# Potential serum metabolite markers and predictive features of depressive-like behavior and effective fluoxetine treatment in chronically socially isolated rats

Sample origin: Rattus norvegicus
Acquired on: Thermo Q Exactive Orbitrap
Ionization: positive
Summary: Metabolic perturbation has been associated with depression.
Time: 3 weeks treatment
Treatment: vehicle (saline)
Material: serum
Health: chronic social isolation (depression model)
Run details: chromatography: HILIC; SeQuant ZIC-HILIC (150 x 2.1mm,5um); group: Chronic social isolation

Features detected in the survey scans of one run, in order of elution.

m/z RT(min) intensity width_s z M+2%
873.3320 11.54 5.8e5 16 2 -
845.8445 11.54 5.5e5 16 - -
78.0945 11.54 5.1e5 13 - -
105.0372 11.54 4.6e5 13 - -
362.9020 11.54 4.5e5 23 - -
64.0198 11.54 4.1e5 16 - -
532.8941 11.54 4.0e5 20 - -
879.8383 11.54 3.9e5 16 - -
338.9644 11.54 3.9e5 29 - -
91.9498 11.54 3.9e5 20 - -
146.0187 11.54 3.5e5 23 - -
601.3832 11.54 3.4e5 26 2 -
610.9138 11.54 3.3e5 20 - -
64.0122 11.54 3.3e5 13 - -
85.6487 11.54 3.1e5 16 - -
607.8893 11.54 3.0e5 20 - -
567.3895 11.54 2.6e5 16 - -
64.0108 11.54 2.4e5 29 - -
184.0943 11.54 2.3e5 20 - -
105.0355 11.54 2.3e5 23 - -
226.9698 11.54 2.2e5 16 - -
105.0504 11.54 2.1e5 16 - -
678.9007 11.54 2.1e5 29 - -
226.9297 11.54 2.0e5 26 - -
105.0329 11.54 1.9e5 23 - -
107.7267 11.54 1.9e5 26 - -
362.8959 11.54 1.8e5 26 - -
846.3455 11.54 1.7e5 20 - -
526.9323 11.54 1.7e5 20 - -
124.7236 11.54 1.2e5 26 - -
880.3406 11.54 1.1e5 16 - -
458.9446 11.54 9.8e4 26 - -
141.7202 11.54 8.7e4 26 - -
153.9907 11.60 1.5e6 10 - -
289.9652 11.60 1.2e6 10 - -
226.9466 11.60 1.1e6 23 - -
110.0269 11.60 8.2e5 10 - -
811.8507 11.60 7.9e5 20 - -
160.0756 11.60 2.8e5 26 - -
573.8952 11.60 2.2e5 16 - -
178.0447 11.60 1.8e5 16 - -
710.3720 11.60 1.3e5 26 - -
268.9615 11.60 1.0e5 39 - -
177.1021 11.60 8.1e4 20 - -
62.9865 11.65 9.7e5 10 - -
140.0680 11.65 9.4e5 26 - -
474.9394 11.65 5.0e5 29 - -
129.0654 11.65 4.2e5 13 - -
217.1043 11.65 4.0e5 36 - -
542.9267 11.65 4.0e5 29 - -
173.0782 11.65 3.7e5 142 - -
64.0124 11.65 2.8e5 16 - -
105.0483 11.65 2.7e5 23 - -
594.9184 11.65 1.4e5 26 - -
80.9478 11.65 7.1e4 46 - -
757.9043 11.71 1.6e6 10 - -
260.0113 11.71 1.3e6 10 - -
220.0198 11.71 6.2e5 10 - -
696.3895 11.71 5.3e5 10 - -
149.0636 11.71 4.4e5 10 - -
158.9586 11.71 3.8e5 16 - -
798.8749 11.71 3.2e5 10 - -
662.9045 11.71 1.6e5 23 - -
136.0062 11.71 1.1e5 29 - -
882.8621 11.71 1.0e5 23 - -
378.8996 11.71 9.7e4 23 - -
83.0214 11.71 9.1e4 16 - -
130.0692 11.76 5.1e5 10 - -
219.0974 11.76 2.8e5 10 - -
365.1048 11.76 1.9e5 10 - -
266.0927 11.76 1.3e5 16 - -
231.1700 11.81 5.0e5 10 - -
863.9590 11.87 8.6e5 16 2 -
874.9498 11.87 7.7e5 13 2 -
885.9411 11.87 7.2e5 13 2 -
852.9682 11.87 6.8e5 13 2 -
239.0134 11.87 1.4e5 26 - -
181.0081 11.87 1.3e5 36 - -
82.0416 11.87 5.6e4 270 - -
84.0442 11.92 1.0e6 10 - -
274.0591 11.92 8.7e5 13 - -
186.1057 11.92 6.0e5 13 - -
235.0662 11.92 4.5e5 13 - -
284.3306 11.92 4.6e4 122 - -
170.0614 11.98 1.4e6 10 - -
192.0372 11.98 8.0e5 13 - -
61.0398 11.98 6.5e5 33 - -
255.9774 11.98 5.5e5 13 - -
213.0843 11.98 4.7e5 10 - -
80.0494 11.98 1.9e5 19 - -
83.0679 11.98 9.7e4 42 - -
115.0694 11.98 9.1e4 23 - -
273.1667 11.98 7.6e4 29 - -
60.0809 11.98 6.4e4 132 - -
209.9458 11.98 6.2e4 49 - -
101.0708 12.03 1.8e6 13 - -
148.0733 12.03 1.1e6 13 - -
152.0316 12.03 9.5e5 10 - -
117.0657 12.03 7.5e5 13 - -
79.0430 12.03 7.3e5 10 - -
102.0549 12.03 7.3e5 19 - -
85.0476 12.03 4.3e5 13 - -
131.0467 12.03 3.9e5 10 - -
125.0708 12.03 1.6e5 20 - -
268.9823 12.03 1.4e5 16 - -
83.0522 12.03 1.0e5 32 - -
175.1075 12.03 8.8e4 29 - -
107.0602 12.03 8.5e4 16 - -
61.0398 12.14 7.8e5 36 - -
88.0756 12.14 5.3e5 20 - -
283.1394 12.14 4.7e5 13 - -
518.3207 12.14 2.8e5 23 1 -
416.1097 12.14 2.0e5 13 - -
318.0641 12.14 1.7e5 13 - -
285.9880 12.14 1.4e5 16 - -
380.2552 12.14 7.3e4 76 - -
566.3207 12.14 7.1e4 13 - -
201.1230 12.14 4.1e4 16 - -
87.0552 12.19 1.7e6 13 - -
224.0833 12.19 1.3e6 300 - -
116.0340 12.19 1.1e6 13 - -
240.0782 12.19 8.7e5 102 - -
203.1023 12.19 7.7e5 13 - -
496.3389 12.19 6.5e5 49 1 -
84.0807 12.19 5.9e5 49 - -
141.1133 12.19 5.4e5 26 - -
74.0236 12.19 4.8e5 16 - -
72.0808 12.19 4.4e5 79 - -
125.0151 12.19 4.4e5 714 - -
166.0416 12.19 4.3e5 366 - -
144.1017 12.19 3.7e5 62 1 -
242.0751 12.19 3.0e5 85 - -
70.0288 12.19 2.6e5 10 - -
520.3395 12.19 2.4e5 23 1 -
157.0605 12.19 2.4e5 10 - -
544.3387 12.19 2.0e5 26 1 -
758.5678 12.19 1.7e5 146 1 -
138.0547 12.19 1.6e5 16 - -
168.0386 12.19 1.5e5 122 - -
154.0205 12.19 1.5e5 10 - -
127.0121 12.19 1.4e5 797 - -
546.3522 12.19 1.3e5 65 - -
189.0867 12.19 1.3e5 10 - -
220.0884 12.19 1.3e5 159 - -
542.3211 12.19 1.1e5 23 - -
208.0601 12.19 9.8e4 76 - -
525.3734 12.19 9.7e4 16 - -
110.0599 12.19 9.4e4 251 - -
124.0887 12.19 9.2e4 36 - -
782.5677 12.19 9.0e4 16 - -
165.9874 12.19 8.5e4 13 - -
780.5484 12.19 7.3e4 29 - -
238.1114 12.19 7.0e4 96 - -
160.0966 12.19 7.0e4 13 - -
83.0705 12.19 6.8e4 13 - -
251.0997 12.19 6.5e4 36 - -
227.0836 12.19 6.0e4 123 - -
238.1089 12.19 5.9e4 63 - -
144.0476 12.19 5.7e4 69 - -
215.1250 12.19 4.6e4 116 - -
158.1538 12.19 3.9e4 49 - -
126.0912 12.19 3.0e4 99 - -
173.0918 12.25 1.5e6 10 - -
150.0759 12.25 1.2e6 13 - -
127.0864 12.25 7.2e5 10 - -
896.4838 12.25 7.0e5 13 2 -
106.0535 12.25 5.5e5 10 - -
165.0877 12.25 5.0e5 10 - -
106.0527 12.25 4.4e5 10 - -
107.0468 12.25 2.9e5 10 - -
176.1028 12.25 1.6e5 13 - -
252.1073 12.25 1.3e5 20 - -
200.9955 12.25 9.0e4 16 - -
336.1909 12.25 7.7e4 13 - -
274.0892 12.25 7.0e4 13 - -
331.1105 12.25 6.6e4 33 - -
83.0806 12.25 5.7e4 39 - -
125.0758 12.25 5.5e4 36 - -
222.0855 12.25 4.3e4 79 - -
75.0553 12.25 4.1e4 30 - -
124.0585 12.25 3.9e4 46 - -
74.0964 12.30 1.6e6 46 - -
249.1077 12.30 2.9e5 10 - -
244.1288 12.30 2.3e5 13 - -
234.0968 12.30 1.5e5 26 - -
553.7767 12.30 5.6e4 13 - -
114.0661 12.36 9.2e5 13 - -
139.0551 12.36 7.0e5 13 - -
178.0085 12.36 4.5e5 13 - -
175.0824 12.36 3.8e5 13 - -
199.9904 12.36 1.6e5 13 - -
183.0190 12.36 7.9e4 10 - -
195.0569 12.36 7.5e4 82 - -
238.1150 12.36 3.0e4 60 - -
118.0903 12.36 2.8e4 20 - -
356.3515 12.36 2.7e4 90 - -
245.9957 12.36 2.2e4 13 - -
135.0027 12.47 1.1e5 26 - -
138.0547 12.47 1.0e5 23 - -
208.0391 12.47 2.0e4 13 - -
144.9820 12.52 1.2e6 36 1 43
164.0916 12.52 5.8e5 13 - -
141.1133 12.52 5.4e5 13 1 -
123.0551 12.52 4.2e5 46 - -
309.1286 12.52 3.2e5 33 1 -
158.9639 12.52 1.3e5 26 - -
310.1125 12.52 8.7e4 33 - -
156.0418 12.52 6.0e4 66 - -
281.1062 12.52 4.5e4 56 - -
270.9771 12.52 4.1e4 13 - -
291.1181 12.52 3.8e4 23 - -
292.1019 12.52 3.6e4 43 - -
273.0817 12.52 3.2e4 17 - -
393.2965 12.52 3.1e4 30 - -
273.1076 12.52 3.0e4 20 - -
107.9667 12.52 3.0e4 17 - -
242.9249 12.52 2.4e4 20 - -
382.2710 12.52 2.0e4 53 - -
106.0499 12.58 7.3e5 23 - -
402.1255 12.58 4.8e5 20 1 -
212.1002 12.58 3.1e5 13 - -
860.4701 12.58 1.0e5 20 - -
256.0911 12.58 3.1e4 33 - -
177.1343 12.58 2.5e4 20 - -
155.9738 12.58 2.5e4 23 - -
136.9999 12.58 2.2e4 20 - -
111.0916 12.63 8.1e4 82 - -
151.0840 12.63 6.6e4 10 - -
283.1216 12.63 4.0e4 13 - -
302.2067 12.69 2.0e5 43 - -
417.1432 12.69 1.3e5 16 - -
83.0684 12.69 1.0e5 46 - -
406.1325 12.69 6.8e4 16 - -
239.0965 12.69 4.7e4 66 - -
391.2832 12.69 3.4e4 76 - -
180.0654 12.69 3.1e4 50 - -
787.6005 12.69 2.7e4 83 - -
128.0618 12.69 2.5e4 83 - -
118.0813 12.69 2.4e4 53 - -
138.0660 12.69 2.4e4 63 - -
72.0444 12.69 2.3e4 86 - -
202.1071 12.69 2.0e4 30 - -
214.0584 12.74 1.2e6 13 - -
373.1796 12.74 1.0e6 13 - -
115.0864 12.74 9.2e5 13 - -
177.1001 12.74 8.4e5 13 - -
220.0664 12.74 8.2e5 23 1 -
114.0548 12.74 7.7e5 13 - -
200.1026 12.74 7.3e5 10 - -
141.0656 12.74 4.8e5 13 - -
133.0969 12.74 4.2e5 10 - -
160.0734 12.74 4.2e5 13 - -
395.1615 12.74 2.7e5 16 - -
271.0481 12.74 2.5e5 13 - -
177.0867 12.74 2.4e5 13 - -
130.0975 12.74 2.1e5 13 - -
181.0582 12.74 2.0e5 13 - -
153.0631 12.74 1.6e5 13 - -
199.0817 12.74 1.4e5 13 - -
142.0497 12.74 1.4e5 17 - -
71.0685 12.74 7.3e4 17 - -
105.0442 12.74 3.1e4 36 - -
149.0707 12.74 2.7e4 30 - -
180.1016 12.74 2.6e4 40 - -
82.0652 12.74 2.6e4 23 - -
104.0704 12.80 9.2e5 16 1 -
61.0398 12.80 8.3e5 70 - -
84.0806 12.80 6.1e5 30 - -
86.0598 12.80 2.9e5 585 - -
522.3550 12.80 1.2e5 49 - -
123.0783 12.80 7.7e4 13 - -
288.1910 12.80 4.9e4 30 - -
783.5691 12.80 4.5e4 86 1 -
137.9872 12.80 3.6e4 33 - -
165.0464 12.80 2.5e4 66 - -
498.3445 12.80 2.4e4 53 - -
238.0824 12.80 2.4e4 36 - -
132.0806 12.80 2.1e4 70 - -
144.9819 12.85 1.0e6 23 - -
74.0600 12.85 5.6e5 40 - -
130.1589 12.85 5.5e5 46 - -
141.1132 12.85 5.3e5 20 - -
401.1733 12.85 3.3e5 17 1 -
288.0741 12.85 2.3e5 30 - -
270.0636 12.85 1.9e5 26 - -
102.1276 12.85 1.5e5 142 - -
286.1391 12.85 1.4e5 13 - -
124.0887 12.85 1.4e5 53 - -
191.0660 12.85 1.0e5 10 - -
236.0402 12.85 5.5e4 16 - -
103.0865 12.85 4.4e4 96 - -
288.0533 12.85 4.3e4 20 - -
96.0573 12.85 3.2e4 73 - -
510.3543 12.85 2.4e4 33 - -
80.0368 12.85 2.3e4 103 - -
761.5845 12.85 2.2e4 46 - -
381.2594 12.85 2.2e4 73 - -
230.2475 12.85 2.1e4 56 - -
834.8878 12.91 8.2e4 30 2 -
651.2439 12.91 2.6e4 17 - -
270.1000 12.96 3.2e5 10 - -
89.0684 12.96 1.5e5 10 - -
60.0558 13.02 5.6e5 33 - -
238.0447 13.02 5.5e5 13 - -
305.1449 13.02 4.6e5 10 - -
298.1004 13.02 4.1e5 13 - -
266.1593 13.02 2.9e5 13 - -
260.0266 13.02 2.1e5 13 - -
180.0864 13.02 1.4e5 20 - -
425.2112 13.02 1.2e5 17 - -
522.2019 13.02 7.9e4 10 - -
140.0105 13.02 6.1e4 20 - -
195.0028 13.02 5.1e4 20 - -
259.0908 13.02 3.8e4 23 - -
320.1628 13.02 3.4e4 13 - -
368.4241 13.02 3.1e4 60 - -
154.0585 13.02 3.0e4 80 - -
261.1076 13.02 2.9e4 20 - -
566.3203 13.02 2.9e4 43 - -
147.9835 13.02 2.7e4 53 - -
447.1927 13.02 2.7e4 13 - -
97.0634 13.02 2.3e4 40 - -
120.0904 13.02 2.1e4 56 - -
74.0964 13.07 1.8e6 90 - -
114.0661 13.07 9.4e5 60 - -
88.0756 13.07 7.8e5 70 - -
235.0921 13.07 7.7e5 13 - -
84.0806 13.07 6.6e5 20 - -
141.1133 13.07 4.6e5 23 - -
76.0393 13.07 4.4e5 17 - -
60.0446 13.07 2.2e5 43 - -
320.0823 13.07 1.1e5 13 - -
138.0548 13.07 9.5e4 63 - -
240.1336 13.07 7.4e4 13 - -
342.0641 13.07 7.1e4 13 - -
268.1019 13.07 5.3e4 26 - -
342.3358 13.07 4.6e4 66 - -
250.0913 13.07 4.5e4 20 - -
100.0392 13.07 4.4e4 258 - -
168.0653 13.07 4.0e4 57 - -
156.1381 13.07 3.8e4 73 - -
220.0814 13.07 3.5e4 27 - -
197.0539 13.07 3.1e4 69 - -
523.3575 13.07 3.0e4 172 - -
244.0925 13.07 2.8e4 17 - -
352.3205 13.07 2.0e4 43 - -
83.0521 13.13 8.0e4 50 - -
138.1024 13.13 7.9e4 23 - -
243.0947 13.13 5.1e4 23 - -
81.0422 13.13 4.7e4 123 - -
204.0866 13.13 3.2e4 33 - -
371.3147 13.13 3.2e4 96 - -
155.9737 13.13 3.1e4 57 - -
86.0235 13.13 2.7e4 83 - -
196.1258 13.13 2.4e4 66 - -
242.9251 13.13 2.0e4 23 - -
133.0607 13.18 2.4e5 13 - -
295.0954 13.18 1.3e5 13 - -
241.0290 13.18 3.5e4 53 - -
354.9312 13.18 3.0e4 57 - -
191.0403 13.18 2.9e4 63 - -
128.0816 13.18 2.8e4 53 - -
182.0090 13.18 2.6e4 50 - -
117.1021 13.18 2.3e4 43 - -
100.0789 13.18 2.1e4 27 - -
107.9667 13.24 3.7e4 53 - -
134.0599 13.29 1.2e5 27 - -
151.0864 13.29 7.3e4 37 - -
171.1125 13.29 6.6e4 13 - -
134.0810 13.29 2.3e4 67 - -
169.0970 13.35 6.9e5 30 1 -
152.0704 13.35 5.7e5 30 1 -
277.0460 13.35 4.5e5 13 - -
206.1020 13.35 1.5e5 40 - -
184.1443 13.35 1.3e5 13 - -
338.1551 13.35 6.1e4 20 - -
137.9983 13.35 2.0e4 40 - -
84.0806 13.41 5.6e5 17 - -
120.0654 13.41 4.8e5 57 - -
224.1125 13.41 2.5e5 40 1 -
241.0485 13.41 2.3e5 10 - -
698.3401 13.41 2.3e5 13 2 -
124.0756 13.41 7.1e4 113 - -
198.0040 13.41 2.7e4 76 - -
238.1545 13.46 4.2e5 13 - -
246.0944 13.46 2.4e5 37 1 -
243.1447 13.46 2.0e5 17 - -
288.1911 13.46 2.0e5 20 - -
262.1030 13.46 8.3e4 13 - -
668.3347 13.46 6.8e4 20 2 -
302.1341 13.46 5.7e4 13 - -
254.1495 13.46 5.0e4 20 - -
83.0758 13.46 3.3e4 30 - -
186.9808 13.46 3.2e4 90 - -
188.0916 13.46 2.7e4 43 - -
165.0099 13.46 2.4e4 27 - -
100.0722 13.46 2.1e4 33 - -
582.2923 13.52 5.9e5 20 2 -
266.1593 13.52 3.0e5 13 - -
227.1386 13.52 2.9e5 13 - -
